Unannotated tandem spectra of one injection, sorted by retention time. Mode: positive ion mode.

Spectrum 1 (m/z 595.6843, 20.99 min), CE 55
81.3285:70 87.9432:73 232.6161:80 284.8227:85 321.5658:89 510.7237:100

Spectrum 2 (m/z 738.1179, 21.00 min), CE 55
132.1541:89 233.9153:78 234.0619:86 266.3151:71 518.2471:81 575.7451:91 624.5762:92 671.1485:80 732.5869:100

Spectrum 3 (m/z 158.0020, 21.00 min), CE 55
53.8783:88 54.2806:70 56.6371:97 69.2125:89 70.3842:96 81.6198:86 85.2332:100 91.5227:83 119.5122:81

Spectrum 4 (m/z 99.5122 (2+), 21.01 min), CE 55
50.3081:86 52.3992:80 55.2948:77 70.4232:94 84.3631:85 113.6591:92 121.3313:100

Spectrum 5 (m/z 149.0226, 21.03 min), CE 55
72.0097:100 79.1113:88 80.9367:87 143.8190:89

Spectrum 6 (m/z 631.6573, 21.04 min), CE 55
55.8264:68 79.9216:74 92.1758:100 108.2479:83 150.2010:82 152.6483:92 155.7612:85 236.1188:94 461.9012:85

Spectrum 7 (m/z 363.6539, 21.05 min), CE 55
68.0739:94 69.1493:81 69.6626:79 70.8524:89 71.3041:92 80.7213:100 91.9846:87 107.2677:97

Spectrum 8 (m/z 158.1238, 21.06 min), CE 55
54.4380:92 62.2564:81 62.8678:96 73.9751:100 94.9945:95

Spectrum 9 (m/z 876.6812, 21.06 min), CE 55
61.8996:66 157.1705:100 355.2355:89 387.0404:87 408.7171:82 520.6289:90 645.7877:91

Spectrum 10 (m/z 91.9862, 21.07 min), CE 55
55.9862:88 59.9043:82 65.8042:100 74.9697:87 80.6814:91

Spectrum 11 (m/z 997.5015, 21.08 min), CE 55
71.0059:69 129.8342:72 175.8604:79 546.5252:86 729.5537:85 768.9066:94 877.6616:97 932.3550:99 937.2772:100

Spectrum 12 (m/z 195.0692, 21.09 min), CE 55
52.7555:74 52.9967:87 53.1261:73 53.7587:68 56.5713:77 74.8534:76 84.7979:100 93.5285:80

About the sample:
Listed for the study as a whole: Human (Intestinal bacteria), Mouse (Intestinal bacteria), Bacteroides (B.fragilis and B.thetaiotaomicron)
Mass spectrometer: Thermo Q-Exactive HF
Study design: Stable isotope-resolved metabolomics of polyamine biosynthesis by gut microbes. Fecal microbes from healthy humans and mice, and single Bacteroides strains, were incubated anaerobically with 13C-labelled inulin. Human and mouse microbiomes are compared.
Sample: time: 24 h; treatment: 13C-labelled inulin tracer; material: culture medium supernatant; method: Fmoc-derivatization-LC-HRMS
Dataset: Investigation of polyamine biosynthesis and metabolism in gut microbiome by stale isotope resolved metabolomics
